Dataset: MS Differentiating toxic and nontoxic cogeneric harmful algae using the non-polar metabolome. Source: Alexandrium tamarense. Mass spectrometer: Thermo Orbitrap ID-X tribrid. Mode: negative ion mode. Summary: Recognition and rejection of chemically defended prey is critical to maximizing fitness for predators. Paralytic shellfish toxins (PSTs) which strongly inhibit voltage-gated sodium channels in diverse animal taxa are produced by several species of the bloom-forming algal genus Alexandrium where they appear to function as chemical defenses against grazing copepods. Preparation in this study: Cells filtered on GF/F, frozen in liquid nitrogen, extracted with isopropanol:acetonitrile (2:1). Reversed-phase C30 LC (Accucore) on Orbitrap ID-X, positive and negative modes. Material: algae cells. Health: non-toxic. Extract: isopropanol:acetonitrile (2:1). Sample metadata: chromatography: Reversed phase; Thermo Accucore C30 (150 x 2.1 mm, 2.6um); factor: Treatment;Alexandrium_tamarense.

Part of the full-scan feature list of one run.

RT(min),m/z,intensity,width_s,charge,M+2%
4.69,748.446,1.7e5,4,1,-
4.69,717.567,1.0e5,7,-,-
4.70,1656.163,4.4e5,4,1,60
4.70,702.440,1.8e5,4,1,-
4.70,761.507,1.7e5,6,-,-
4.70,1817.549,1.1e5,3,1,96
4.70,849.573,1.1e5,5,1,-
4.70,640.625,1.1e5,3,-,-
4.70,731.521,1.0e5,4,-,-
4.70,1555.037,9.7e4,3,1,82
4.71,1242.016,4.9e5,4,1,35
4.71,1213.028,2.1e5,4,-,-
4.71,738.417,2.0e5,4,1,32
4.71,173.435,1.8e5,11,-,-
4.71,745.537,1.6e5,8,-,-
4.71,656.506,1.5e5,6,-,-
4.71,1169.955,1.3e5,3,-,-
4.71,1678.144,1.2e5,3,-,-
4.72,1074.621,3.9e5,7,1,28
4.72,720.451,1.9e5,3,-,-
4.72,798.512,1.5e5,6,-,-
4.72,1170.003,1.5e5,3,1,-
4.72,784.496,1.3e5,6,1,-
4.72,628.512,1.2e5,6,-,-
4.72,1110.965,1.2e5,2,-,-
4.73,951.513,6.6e5,6,1,20
4.73,600.453,4.3e5,5,1,-
4.73,760.504,4.1e5,6,-,-
4.73,566.478,1.9e5,4,1,-
4.73,673.521,1.8e5,6,-,-
4.73,896.699,1.7e5,4,1,-
4.73,1365.057,1.6e5,3,1,-
4.73,669.436,1.5e5,5,-,-
4.73,692.547,1.4e5,6,-,-
4.73,630.507,1.4e5,6,-,-
4.73,987.550,9.7e4,4,-,-
4.74,997.555,2.5e5,6,1,23
4.74,1097.880,2.1e5,3,1,-
4.75,769.547,1.8e5,8,1,-
4.75,829.521,9.9e4,6,-,-
4.76,1391.073,2.9e5,4,1,36
4.76,658.508,2.7e5,4,1,-
4.77,1022.629,1.8e5,4,1,-
4.77,1025.550,1.6e5,5,1,-
4.77,1016.569,1.3e5,4,1,-
4.78,924.658,6.1e5,6,1,21
4.78,565.456,4.2e5,5,1,-
4.78,173.436,1.7e5,6,-,-
4.78,874.641,1.2e5,3,-,-
4.78,745.647,1.2e5,3,-,-
4.78,924.529,1.1e5,6,-,-
4.78,913.536,1.1e5,4,1,-
4.78,1044.564,9.9e4,6,-,-
4.78,701.473,9.7e4,5,1,-
4.79,867.545,4.4e5,4,1,17
4.79,684.524,3.2e5,4,1,-
4.79,789.529,2.9e5,4,1,43
4.79,627.465,2.8e5,4,1,-
4.79,514.460,2.7e5,6,1,-
4.79,1240.021,2.2e5,3,1,-
4.79,1085.945,1.3e5,3,-,-
4.79,633.473,1.2e5,3,-,-
4.79,1249.942,1.1e5,4,1,-
4.79,653.499,9.8e4,4,-,-
4.80,676.484,5.9e5,4,-,-
4.80,855.537,5.3e5,6,1,-
4.80,752.515,4.2e5,4,-,-
4.80,1010.694,4.1e5,5,1,23
4.80,686.477,3.7e5,4,1,35
4.80,699.476,2.9e5,5,-,-
4.80,823.482,1.4e5,6,1,-
4.80,567.510,1.3e5,3,-,-
4.80,870.587,1.3e5,7,-,-
4.80,1542.109,1.1e5,3,1,-
4.80,1325.974,1.0e5,4,1,-
4.80,676.448,1.0e5,5,-,-
4.81,975.956,2.9e5,3,1,-
4.81,968.511,2.4e5,4,-,-
4.81,1124.661,1.5e5,4,1,-
4.81,879.528,1.3e5,3,1,-
4.81,963.626,1.2e5,4,1,-
4.81,590.515,1.1e5,6,-,-
4.81,821.500,9.7e4,3,-,-
4.81,631.542,3.6e5,4,1,13
4.81,923.525,1.7e5,6,-,-
4.81,1027.566,1.7e5,5,1,-
4.81,754.464,1.1e5,4,-,-
4.82,299.099,4.2e5,12,-,-
4.82,703.496,3.1e5,5,1,-
4.82,820.317,2.1e5,4,-,-
4.82,843.527,2.0e5,3,-,-
4.82,529.427,1.9e5,4,1,-
4.82,192.989,1.3e5,32,-,-
4.82,745.468,1.2e5,5,1,-
4.82,898.579,1.2e5,4,1,-
4.82,1131.603,1.1e5,5,1,-
4.82,451.002,1.1e5,25,-,-
4.83,821.546,2.2e5,6,1,-
4.83,566.478,2.0e5,4,1,-
4.83,626.492,1.9e5,5,1,32
4.83,513.457,1.7e5,4,-,-
4.83,750.498,1.5e5,4,1,-
4.83,1025.586,1.4e5,5,1,-
4.83,1067.647,1.0e5,5,1,-
4.84,637.461,2.2e5,4,1,-
4.85,704.508,2.9e5,5,1,-
4.86,1035.643,1.3e5,10,1,-
4.87,248.961,2.8e5,7,-,-
4.87,950.673,1.8e5,5,1,-
4.88,212.911,1.6e5,8,-,-
4.88,903.582,1.2e5,4,1,-
4.90,405.017,1.6e5,28,-,-
4.90,391.001,1.5e5,29,-,-
4.90,830.555,1.3e5,3,1,-
4.90,487.020,1.3e5,12,-,-
4.90,383.014,1.2e5,19,-,-
4.90,358.994,1.1e5,26,-,-
4.91,373.010,1.8e5,34,-,-
4.91,501.036,1.0e5,14,-,-
4.93,997.555,3.1e5,4,1,24
4.93,582.510,1.7e5,7,1,-
4.93,750.529,1.7e5,4,1,-
4.94,967.508,5.9e5,3,1,-
4.94,606.510,4.4e5,4,1,-
4.94,692.508,4.4e5,4,1,-
4.94,738.498,2.7e5,4,1,-
4.94,779.560,2.7e5,3,1,-
4.94,1107.703,2.6e5,6,1,26
4.94,156.981,2.2e5,6,-,-
4.94,933.539,2.2e5,4,1,-
4.94,995.540,2.0e5,4,1,-
4.94,877.512,1.6e5,6,1,-
4.94,830.556,1.6e5,3,-,-
4.94,913.498,1.3e5,4,1,-
4.94,337.029,1.1e5,27,-,-
4.94,1076.720,9.9e4,4,-,-
4.94,721.468,1.9e5,4,1,-
4.94,844.532,1.6e5,3,1,-
4.94,1021.591,1.4e5,5,1,-
4.95,652.484,5.6e5,4,-,-
4.95,159.975,4.7e5,5,-,-
4.95,971.554,2.4e5,4,1,24
4.95,578.515,1.7e5,4,1,-
4.95,1202.946,1.5e5,3,-,-
4.95,609.473,1.4e5,3,1,-
4.95,991.631,1.4e5,6,1,-
4.95,773.534,1.1e5,4,-,-
4.95,641.511,9.7e4,4,-,-
4.96,1027.566,2.4e5,4,1,37
4.96,816.576,2.0e5,4,1,-
4.96,1006.523,1.6e5,7,1,-
4.96,838.642,1.4e5,5,-,-
4.96,160.974,1.2e5,5,-,-
4.96,250.995,1.2e5,32,-,-
4.96,1201.943,9.8e4,3,-,-
4.97,981.524,1.6e5,3,-,-
4.97,699.476,1.6e5,5,1,30
4.97,513.457,1.5e5,3,-,-
4.97,1285.763,1.2e5,3,1,-
4.98,983.539,4.4e5,4,1,17
4.98,957.524,2.8e5,6,1,-
4.98,1606.128,2.7e5,4,1,49
4.98,989.540,1.8e5,6,-,-
4.98,1628.111,1.3e5,4,1,39
4.99,580.494,3.3e5,6,1,-
4.99,1011.571,2.1e5,6,1,35
4.99,1007.540,1.5e5,6,1,-
5.00,690.464,2.4e5,5,1,62
5.01,700.492,4.5e5,5,1,29
5.01,938.536,3.2e5,7,1,-
5.01,709.505,1.2e5,4,-,-
5.01,218.989,1.0e5,11,-,-
5.02,323.013,1.4e5,31,-,-
5.02,1029.596,1.3e5,6,1,-
5.02,752.515,1.1e5,6,-,-
5.03,999.534,5.8e5,8,1,23
5.03,524.489,2.6e5,7,1,-
5.03,842.592,1.7e5,4,1,-
5.04,768.480,2.7e5,5,1,32
5.04,814.470,1.5e5,6,1,30
5.04,1151.762,1.2e5,6,1,-
5.05,753.512,3.5e5,6,1,16
5.05,988.710,1.5e5,8,1,-
5.05,814.561,1.4e5,6,1,-
5.05,423.007,1.4e5,27,-,-
5.05,437.023,1.3e5,35,-,-
5.05,451.039,1.3e5,13,-,-
5.05,1091.708,1.1e5,5,1,-
5.05,419.032,1.1e5,31,-,-
5.06,727.496,2.2e5,6,1,-
5.06,1069.663,1.9e5,4,1,-
5.06,345.104,1.8e5,20,-,-
5.06,650.536,1.4e5,7,-,-
5.06,617.482,1.4e5,5,-,-
5.06,1025.550,1.4e5,4,1,-
5.06,204.989,1.1e5,26,-,-
5.06,465.018,1.1e5,24,-,-
5.06,821.499,1.0e5,3,1,-
5.06,241.011,1.0e5,15,-,-
5.06,742.539,1.8e5,6,1,-
5.06,351.008,1.0e5,11,-,-
5.07,248.961,1.2e5,11,-,-
5.07,469.030,1.2e5,32,-,-
5.07,770.487,1.0e5,6,-,-
5.08,771.484,2.8e5,6,1,-
5.08,702.500,1.9e5,5,-,-
5.08,1001.541,1.1e5,3,-,-
5.09,677.584,6.6e5,6,1,11
5.09,341.004,1.7e5,29,-,-
5.09,972.715,1.2e5,7,1,-
5.09,921.575,1.2e5,6,1,-
5.09,341.145,1.1e5,17,-,-
5.10,787.558,3.1e5,5,1,-
5.11,801.565,1.8e5,5,-,-
5.11,716.524,1.6e5,8,1,-
5.11,1005.683,1.5e5,5,1,-
5.11,997.519,1.2e5,6,1,-
5.11,771.587,1.2e5,5,1,-
5.12,1035.643,3.7e5,5,-,-
5.12,1005.635,3.3e5,5,1,21
5.12,662.536,1.8e5,6,1,-
5.12,308.998,1.3e5,31,-,-
5.12,1288.270,1.1e5,4,1,92
5.12,239.060,1.1e5,4,-,-
5.13,730.524,1.2e5,4,1,-
5.14,844.608,3.0e5,6,1,21
5.14,291.008,1.8e5,28,-,-
5.14,693.579,1.3e5,7,1,-
5.14,433.012,1.0e5,13,-,-
5.16,273.017,9.7e4,24,-,-
5.17,259.002,1.4e5,32,-,-
5.17,276.992,1.1e5,14,-,-
5.17,519.027,9.9e4,43,-,-
5.18,691.563,6.1e5,5,1,10
5.18,805.668,2.4e5,5,1,-
5.18,455.014,1.2e5,33,-,-
5.18,505.011,1.1e5,47,-,-
5.18,721.468,1.0e5,3,-,-
5.18,1080.698,1.9e5,4,1,22
5.18,355.019,1.4e5,28,-,-
5.18,226.995,1.1e5,16,-,-
5.18,729.512,9.7e4,7,-,-
5.19,653.480,2.4e5,4,1,-
5.19,652.513,2.2e5,3,1,-
5.19,853.554,1.9e5,5,-,-
5.19,698.503,1.7e5,4,1,-
5.19,1249.652,1.1e5,9,1,-
5.20,831.572,2.7e5,3,1,-
5.21,753.555,2.7e5,4,1,33
5.21,613.331,2.4e5,6,2,-
5.21,1436.166,1.8e5,3,1,57
5.21,817.504,1.3e5,3,-,-
5.22,695.504,4.5e5,4,1,-
5.22,511.485,1.3e5,4,-,-
5.23,649.513,3.3e5,4,1,-
5.23,642.531,2.5e5,4,1,-
5.23,731.594,2.2e5,3,1,-
5.23,638.536,1.9e5,5,1,-
5.23,411.384,1.7e5,8,1,-
5.23,801.565,1.3e5,3,-,-
5.23,620.525,1.3e5,3,-,-
5.23,1623.254,1.1e5,2,1,63
5.24,635.489,6.3e5,3,1,-
5.24,1253.974,6.1e5,3,1,38
5.24,1018.661,5.7e5,3,1,22
5.24,571.497,3.0e5,3,1,27
5.24,749.534,1.9e5,4,-,-
5.24,844.571,1.7e5,4,1,-
5.24,1252.977,1.4e5,3,-,-
5.24,877.513,1.1e5,3,-,-
5.24,1071.629,1.1e5,3,1,-
5.24,991.581,1.0e5,3,-,-
5.25,1490.058,4.9e5,3,1,72
5.25,1626.110,3.7e5,3,1,75
5.25,1279.973,3.0e5,3,1,42
5.25,667.515,1.8e5,3,-,-
5.25,662.536,1.7e5,3,-,-
5.25,625.460,1.3e5,3,-,-
5.25,1023.448,1.2e5,3,-,-
5.25,1009.555,9.9e4,4,1,-
5.26,983.539,6.5e5,3,1,22
5.26,1025.550,1.9e5,3,1,-
5.26,746.487,1.3e5,5,-,-
5.27,747.484,6.1e5,4,1,-
5.27,1976.190,1.4e5,3,-,-
5.27,1023.516,1.3e5,2,-,-
5.27,1542.024,1.3e5,3,1,-
5.27,1578.083,1.0e5,2,-,-
5.28,173.436,3.1e5,4,-,-
5.28,826.569,2.8e5,6,1,-
5.28,1859.206,2.5e5,4,1,-
5.28,1684.082,2.5e5,3,1,42
5.28,938.503,1.5e5,4,1,-
5.28,764.581,1.4e5,7,1,-
5.28,1765.952,1.3e5,8,-,-
5.28,1028.497,1.3e5,8,-,-
5.28,782.524,1.2e5,3,-,-
5.28,908.513,1.1e5,3,-,-
5.28,1089.504,1.1e5,3,-,-
5.29,1933.058,1.4e5,4,-,-
5.29,749.467,1.0e5,6,-,-
5.30,1023.522,5.6e5,3,1,-
5.30,970.519,4.1e5,4,-,-
5.30,1836.062,3.3e5,6,1,-
5.30,1008.535,2.3e5,6,-,-
5.30,793.474,1.5e5,4,-,-
5.30,669.467,1.1e5,4,-,-
5.30,945.203,1.0e5,8,-,-
5.30,1024.518,2.6e5,7,1,-
5.30,1071.512,1.6e5,4,-,-
5.30,1050.546,1.5e5,4,1,-
5.31,1065.512,2.7e5,4,1,-
5.31,1932.050,1.4e5,6,-,-
5.31,1699.093,1.2e5,6,1,95
5.31,200.859,1.2e5,6,-,-
5.31,1930.047,1.1e5,4,-,-
5.32,1382.771,2.2e5,5,1,-
5.32,1036.530,1.4e5,4,-,-
5.33,173.435,2.5e5,4,-,-
5.33,959.539,1.9e5,6,-,-
5.33,1070.670,1.0e5,4,-,-
5.33,1085.529,9.8e4,4,-,-
5.34,1009.538,1.6e5,4,-,-
5.34,1027.493,1.5e5,7,-,-
5.35,994.634,1.9e5,5,-,-
5.35,1634.159,1.5e5,4,1,-
5.35,664.309,1.5e5,3,-,-
5.35,1794.100,1.1e5,2,1,-
5.36,884.564,3.7e5,5,1,-
5.36,997.519,1.5e5,9,1,-
5.37,1894.075,3.1e5,3,1,-
5.37,1592.040,1.6e5,3,1,-
5.37,1698.089,1.2e5,3,-,-
5.37,600.494,1.0e5,3,-,-
5.38,1517.057,3.2e5,3,1,84
5.38,598.497,2.5e5,3,-,-
5.38,1041.511,2.0e5,3,-,-
5.38,722.503,1.6e5,3,1,-
5.38,844.607,1.4e5,4,-,-
5.38,607.541,1.3e5,4,-,-
5.38,905.652,1.2e5,6,-,-
5.38,856.607,1.2e5,5,-,-
5.38,967.507,1.2e5,2,-,-
5.38,987.561,1.2e5,4,-,-
5.38,1480.044,1.0e5,3,-,-
5.38,961.962,9.7e4,8,-,-
5.39,626.536,6.3e5,4,1,-
5.39,1354.005,2.9e5,3,1,40
5.39,570.510,2.7e5,5,1,-
5.39,775.558,2.4e5,4,1,-
5.39,667.515,1.3e5,3,-,-
5.39,1832.047,1.1e5,3,1,96
5.40,900.658,6.2e5,6,1,17
5.40,968.539,4.7e5,2,-,-
5.40,800.626,3.4e5,4,1,-
5.40,1741.103,3.3e5,4,1,63
5.40,1624.046,1.8e5,6,1,80
5.40,1534.054,1.7e5,3,-,-
5.40,1265.983,1.3e5,3,-,-
5.40,864.481,1.3e5,6,-,-
5.40,156.981,1.2e5,4,-,-
5.40,1052.530,1.1e5,9,-,-
5.41,797.500,6.4e5,9,1,-
5.41,1908.066,4.7e5,6,1,-
5.41,173.435,3.6e5,7,-,-
5.41,1326.011,2.8e5,3,1,-
5.41,159.975,2.8e5,9,-,-
5.41,1853.051,2.3e5,3,-,-
5.41,923.513,2.3e5,4,1,-
5.41,1609.040,2.0e5,3,-,-
5.41,796.503,1.6e5,6,-,-
5.41,993.560,1.5e5,4,-,-
5.41,926.507,1.5e5,3,-,-
5.41,1566.967,1.4e5,10,-,-
5.41,172.830,1.1e5,6,-,-
5.41,777.510,1.0e5,8,-,-
5.41,616.507,1.0e5,3,-,-
5.42,675.476,5.2e5,5,1,39
5.42,702.495,2.1e5,8,1,-
5.42,1013.514,1.7e5,6,-,-
5.42,168.836,9.7e4,6,-,-
5.42,986.540,5.0e5,8,1,-
5.42,986.513,3.3e5,4,1,-
5.42,746.502,1.2e5,4,-,-
5.43,985.537,5.1e5,8,1,49
5.43,991.505,4.8e5,7,1,-
5.43,1848.045,3.7e5,4,-,-
5.43,1870.058,1.8e5,4,-,-
5.43,916.555,1.7e5,5,-,-
5.43,1839.064,1.4e5,4,1,-
5.43,843.489,1.4e5,8,1,-
5.43,818.564,1.3e5,4,-,-
5.43,865.487,1.2e5,3,-,-
5.43,1002.553,1.2e5,6,1,-
5.43,691.501,1.0e5,4,-,-
5.43,978.171,1.0e5,4,-,-
5.44,869.561,6.3e5,6,1,20
5.44,791.545,5.3e5,5,1,31
5.44,960.988,1.1e5,4,-,-
5.44,799.506,1.0e5,9,-,-
